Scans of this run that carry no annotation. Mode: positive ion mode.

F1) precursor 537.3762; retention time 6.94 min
{"mzs": [107.0856,81.0706,125.0963,109.1015,293.2097,95.0861,67.0548,97.1015,121.1014,149.0959,69.0707,246.1679,172.9268,348.0060,321.2383,57.0708,55.0549,170.0475,59.0498,53.0184],
 "intensities": [100,95,94,91,81,79,78,78,68,66,64,61,58,56,56,56,55,50,47,39]}

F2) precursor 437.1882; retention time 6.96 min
{"mzs": [414.1723,307.1141,415.1751,396.1621,305.0989,325.1242,391.1581,187.1121,308.1179,437.1867,95.0861,266.0755,341.1213,81.0703,432.1807,109.1017,237.1638,413.1754,211.1476,359.1287,69.0705,373.1445],
 "intensities": [100,34,14,9,9,7,5,5,4,4,4,4,4,4,4,4,3,3,3,3,3,2]}

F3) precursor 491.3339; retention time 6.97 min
{"mzs": [491.3404,81.0705,95.0858,127.1118,109.1013,121.1016,163.1098,93.0702,293.2062,119.0862,333.2008,390.0800,107.0860,133.1012,225.0575,67.0547,208.2378],
 "intensities": [100,17,14,14,13,10,9,9,9,9,8,8,8,8,8,7,7]}

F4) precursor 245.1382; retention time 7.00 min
{"mzs": [125.0962,97.1016,189.1119,245.1353,107.0860,83.0859,55.0550,187.1119,57.0342,199.1483,171.1010,81.0704,211.0975,67.0550,119.0859,143.0855,159.1165,95.0861,69.0343,121.1016,161.1326,175.1473],
 "intensities": [100,79,63,57,34,26,20,17,16,15,15,14,13,13,12,12,10,10,9,9,9,9]}

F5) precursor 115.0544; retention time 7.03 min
{"mzs": [115.0544,72.9378,74.9381,90.9481,71.0298,92.9483,80.0350,108.9587,72.0815,73.9383,72.0285,98.0968,91.9485,110.9594,56.9657,55.9352,70.0661,69.0707,55.0550],
 "intensities": [100,79,41,35,28,16,13,10,9,8,6,6,5,5,5,4,4,4,3]}

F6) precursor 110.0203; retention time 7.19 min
{"mzs": [87.0045,67.0549,96.0097,88.0047,97.0099,81.0705,77.9991,72.9378,90.9480,69.0705,55.0550,79.0548,68.9435],
 "intensities": [100,25,15,11,10,9,5,4,4,4,3,3,2]}

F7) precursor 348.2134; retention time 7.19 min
{"mzs": [348.2152,176.0680,218.0787,246.1089,232.0944,257.1896,316.9779,261.7943,258.1915,273.8531,219.1007,147.1171,150.0658],
 "intensities": [100,34,33,4,4,4,3,3,3,3,3,3,3]}

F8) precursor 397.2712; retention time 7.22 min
{"mzs": [397.2711,109.1014,195.1330,199.0114,131.0874,220.9486,58.0621,107.0017,52.0473],
 "intensities": [100,7,6,6,6,6,5,5,4]}

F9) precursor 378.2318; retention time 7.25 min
{"mzs": [355.2147,337.2047,213.0798,231.0911,373.2259,325.2060,319.1926,355.2577,93.0704,61.0589],
 "intensities": [100,39,21,14,11,9,8,6,5,4]}

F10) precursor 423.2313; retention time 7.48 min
{"mzs": [395.2101,418.2257,377.1988,396.2142,400.2148,413.2219,419.2303,341.1773],
 "intensities": [100,15,13,8,5,4,3,2]}

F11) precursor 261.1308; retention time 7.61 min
{"mzs": [261.1298,219.1748,215.1429,65.9852],
 "intensities": [100,15,7,5]}

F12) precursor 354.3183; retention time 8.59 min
{"mzs": [95.0164,117.0730,93.0370,131.0886,79.0215,313.2910,331.3022,71.0861,135.0836,77.0060,121.0682,61.0111,75.0267,107.0526,85.1019,62.9903,57.0706,83.0862,145.1042,113.0268,314.2935,308.8988],
 "intensities": [100,59,59,57,53,31,30,21,16,16,13,13,13,11,11,10,10,10,8,8,8,8]}

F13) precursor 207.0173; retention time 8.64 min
{"mzs": [115.9643,133.9747,184.0016,165.1139,156.9903,165.9911,116.9721,148.0869,166.0981,142.9749,124.0868,80.9484],
 "intensities": [100,45,18,9,8,6,5,3,3,3,3,2]}

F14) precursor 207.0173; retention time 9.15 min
{"mzs": [115.9643,133.9746,184.0013,156.9908,165.1133,165.9907,148.0869,116.9720,166.0976,124.0870,138.9801,142.9749,83.0609],
 "intensities": [100,48,14,8,7,7,5,4,4,4,2,2,2]}

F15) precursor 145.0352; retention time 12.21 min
{"mzs": [122.0195,84.9603,121.9664,97.0081,145.0353,102.9707,99.0444,62.9298],
 "intensities": [100,12,11,9,4,3,3,2]}

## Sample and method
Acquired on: Q Exactive
Study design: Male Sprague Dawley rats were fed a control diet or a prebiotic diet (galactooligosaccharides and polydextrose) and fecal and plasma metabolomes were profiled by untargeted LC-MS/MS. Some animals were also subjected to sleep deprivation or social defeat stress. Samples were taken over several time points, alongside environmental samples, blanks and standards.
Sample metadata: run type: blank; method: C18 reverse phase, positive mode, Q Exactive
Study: ONR Primary - Stool and Plasma
